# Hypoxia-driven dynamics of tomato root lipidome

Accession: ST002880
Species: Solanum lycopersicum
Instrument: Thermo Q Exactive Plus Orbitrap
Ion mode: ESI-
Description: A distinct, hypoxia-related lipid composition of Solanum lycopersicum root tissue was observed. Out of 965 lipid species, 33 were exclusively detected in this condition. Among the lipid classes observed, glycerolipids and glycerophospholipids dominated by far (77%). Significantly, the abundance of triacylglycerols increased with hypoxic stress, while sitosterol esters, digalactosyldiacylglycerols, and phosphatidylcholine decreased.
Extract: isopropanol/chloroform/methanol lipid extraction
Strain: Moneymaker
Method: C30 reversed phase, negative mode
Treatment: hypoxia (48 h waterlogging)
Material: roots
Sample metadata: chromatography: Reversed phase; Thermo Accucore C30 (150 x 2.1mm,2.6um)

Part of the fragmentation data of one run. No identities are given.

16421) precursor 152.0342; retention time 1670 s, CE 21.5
Dominant (over 30%):
152.034
Intermediate (5 to 30%):
108.044
Minor (up to 5%):
109.028	109.065	122.036	123.152	123.971	146.054

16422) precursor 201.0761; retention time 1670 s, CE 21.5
Dominant (over 30%):
159.893	160.892
Intermediate (5 to 30%):
69.037	173.983

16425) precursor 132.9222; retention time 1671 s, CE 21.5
Dominant (over 30%):
115.919
Intermediate (5 to 30%):
100.932	116.920	132.922

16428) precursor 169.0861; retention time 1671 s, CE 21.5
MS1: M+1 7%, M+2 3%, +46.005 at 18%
Dominant (over 30%):
125.096	169.086
Intermediate (5 to 30%):
71.049	97.064	123.081	125.059	134.864
Minor (up to 5%):
70.906	86.003

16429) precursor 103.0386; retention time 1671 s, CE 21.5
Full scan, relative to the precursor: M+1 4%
Dominant (over 30%):
57.033
Intermediate (5 to 30%):
59.049	61.987	103.039

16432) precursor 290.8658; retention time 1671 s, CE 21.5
Dominant (over 30%):
258.876
Intermediate (5 to 30%):
164.888
Minor (up to 5%):
88.016	112.984	221.998	258.848	258.897	264.311	290.866

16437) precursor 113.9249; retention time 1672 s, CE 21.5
Dominant (over 30%):
68.994	69.998
Intermediate (5 to 30%):
59.049	113.925
Minor (up to 5%):
57.033	97.930

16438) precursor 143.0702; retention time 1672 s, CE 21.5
Dominant (over 30%):
50.004	61.987	99.044	113.924	116.934	127.046	143.070

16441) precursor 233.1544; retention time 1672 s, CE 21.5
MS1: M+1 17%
Dominant (over 30%):
233.153
Intermediate (5 to 30%):
188.942
Minor (up to 5%):
83.048	93.968	112.984	127.916	130.854	138.998	158.931	159.065	159.892	200.865	200.938	201.939

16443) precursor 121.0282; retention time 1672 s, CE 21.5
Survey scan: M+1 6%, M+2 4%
Dominant (over 30%):
121.028
Minor (up to 5%):
72.035	94.029	98.879

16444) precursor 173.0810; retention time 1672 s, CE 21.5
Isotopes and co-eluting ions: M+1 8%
Dominant (over 30%):
111.080	173.081
Intermediate (5 to 30%):
129.878
Minor (up to 5%):
59.012	99.007	115.920	116.927	129.054	129.090	142.985

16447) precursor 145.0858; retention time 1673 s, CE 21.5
Dominant (over 30%):
100.932	115.919
Intermediate (5 to 30%):
83.049	99.080	99.924	101.059	116.919	116.927	145.086
Minor (up to 5%):
116.133	127.039

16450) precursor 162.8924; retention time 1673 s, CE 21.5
Dominant (over 30%):
162.893
Intermediate (5 to 30%):
118.992	119.049
Minor (up to 5%):
118.118	127.096

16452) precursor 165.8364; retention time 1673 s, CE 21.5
Dominant (over 30%):
165.836
Minor (up to 5%):
56.987

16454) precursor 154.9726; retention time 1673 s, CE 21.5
Dominant (over 30%):
112.984
Intermediate (5 to 30%):
58.990	60.986	68.994	111.044	111.080
Minor (up to 5%):
55.922	82.069	83.012	83.049	101.886	121.974	127.002

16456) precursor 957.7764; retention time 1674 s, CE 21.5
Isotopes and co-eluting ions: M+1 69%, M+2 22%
Dominant (over 30%):
121.921	129.137	286.734	353.342	367.358
Intermediate (5 to 30%):
142.049

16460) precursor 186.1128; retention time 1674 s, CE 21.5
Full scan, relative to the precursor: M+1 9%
Dominant (over 30%):
125.096	186.113
Intermediate (5 to 30%):
142.897	158.892
Minor (up to 5%):
57.974	58.077	139.888	141.904	142.122

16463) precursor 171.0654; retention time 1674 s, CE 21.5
Dominant (over 30%):
127.075	171.065
Intermediate (5 to 30%):
99.080	109.064	112.984	127.111

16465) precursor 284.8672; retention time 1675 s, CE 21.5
Dominant (over 30%):
252.877
Intermediate (5 to 30%):
158.890
Minor (up to 5%):
73.002	112.985

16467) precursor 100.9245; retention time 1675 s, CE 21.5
Dominant (over 30%):
99.924	100.925	100.932
Intermediate (5 to 30%):
100.944
Minor (up to 5%):
101.023

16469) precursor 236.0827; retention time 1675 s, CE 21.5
Dominant (over 30%):
70.037	70.041	103.919	145.930	174.009	176.024	178.040	190.928	203.865	203.940
Intermediate (5 to 30%):
79.053	87.924	90.947	91.930	93.012	99.853	100.945	105.906	146.938	160.886	204.940

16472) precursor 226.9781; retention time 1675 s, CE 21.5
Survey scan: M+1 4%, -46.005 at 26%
Dominant (over 30%):
112.984
Intermediate (5 to 30%):
68.994
Minor (up to 5%):
158.976

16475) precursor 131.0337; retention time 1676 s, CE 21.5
Dominant (over 30%):
85.064	87.044	113.925	131.034
Intermediate (5 to 30%):
51.898	83.015

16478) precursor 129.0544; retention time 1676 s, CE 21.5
Dominant (over 30%):
61.987	85.028
Intermediate (5 to 30%):
87.995	99.924	101.023	129.055

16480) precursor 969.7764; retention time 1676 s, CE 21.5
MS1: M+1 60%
Dominant (over 30%):
70.036
Intermediate (5 to 30%):
70.040	189.891	367.356

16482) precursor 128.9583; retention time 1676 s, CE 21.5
Dominant (over 30%):
85.028
Intermediate (5 to 30%):
58.071	101.023

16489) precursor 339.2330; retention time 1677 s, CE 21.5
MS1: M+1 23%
Dominant (over 30%):
339.233
Minor (up to 5%):
163.112

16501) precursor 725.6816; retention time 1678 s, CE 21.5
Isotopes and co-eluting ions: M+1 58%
Dominant (over 30%):
725.682
Intermediate (5 to 30%):
80.634	681.692
Minor (up to 5%):
70.604	80.628

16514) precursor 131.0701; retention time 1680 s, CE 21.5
Dominant (over 30%):
70.966	85.064	87.044	113.925	131.070
Intermediate (5 to 30%):
70.971	99.925	128.099

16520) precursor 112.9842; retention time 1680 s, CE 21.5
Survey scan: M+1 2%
Dominant (over 30%):
68.994
Intermediate (5 to 30%):
112.984

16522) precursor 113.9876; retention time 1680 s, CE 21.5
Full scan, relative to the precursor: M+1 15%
Dominant (over 30%):
68.994	69.998
Intermediate (5 to 30%):
59.049	113.988
Minor (up to 5%):
57.033	97.930

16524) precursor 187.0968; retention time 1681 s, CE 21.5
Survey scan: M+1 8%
Dominant (over 30%):
69.024	125.096	187.097
Intermediate (5 to 30%):
142.897	143.898	158.892	159.893
Minor (up to 5%):
57.974	59.012	99.924	115.038	115.919	116.927	125.059	126.099	143.070	169.085	171.219

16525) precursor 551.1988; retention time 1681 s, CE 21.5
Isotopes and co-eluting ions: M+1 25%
Dominant (over 30%):
112.984
Intermediate (5 to 30%):
68.994

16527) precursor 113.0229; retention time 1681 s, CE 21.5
Dominant (over 30%):
68.994
Minor (up to 5%):
59.049

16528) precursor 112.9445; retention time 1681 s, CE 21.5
Dominant (over 30%):
68.994
Minor (up to 5%):
59.049

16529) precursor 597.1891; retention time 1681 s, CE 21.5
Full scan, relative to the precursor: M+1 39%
Dominant (over 30%):
115.919	158.974
Intermediate (5 to 30%):
75.109	88.017	100.932	112.984	260.235	472.845

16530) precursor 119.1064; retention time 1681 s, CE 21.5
Dominant (over 30%):
54.079	61.987	86.068	100.924

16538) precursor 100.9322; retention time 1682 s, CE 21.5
Dominant (over 30%):
100.932
Minor (up to 5%):
57.033

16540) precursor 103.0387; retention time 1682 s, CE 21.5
Dominant (over 30%):
57.033
Intermediate (5 to 30%):
59.049	61.987	103.039

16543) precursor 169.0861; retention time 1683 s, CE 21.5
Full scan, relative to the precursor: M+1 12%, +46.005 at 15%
Dominant (over 30%):
125.096	169.086
Intermediate (5 to 30%):
71.049	123.080	134.864
Minor (up to 5%):
57.951	97.064
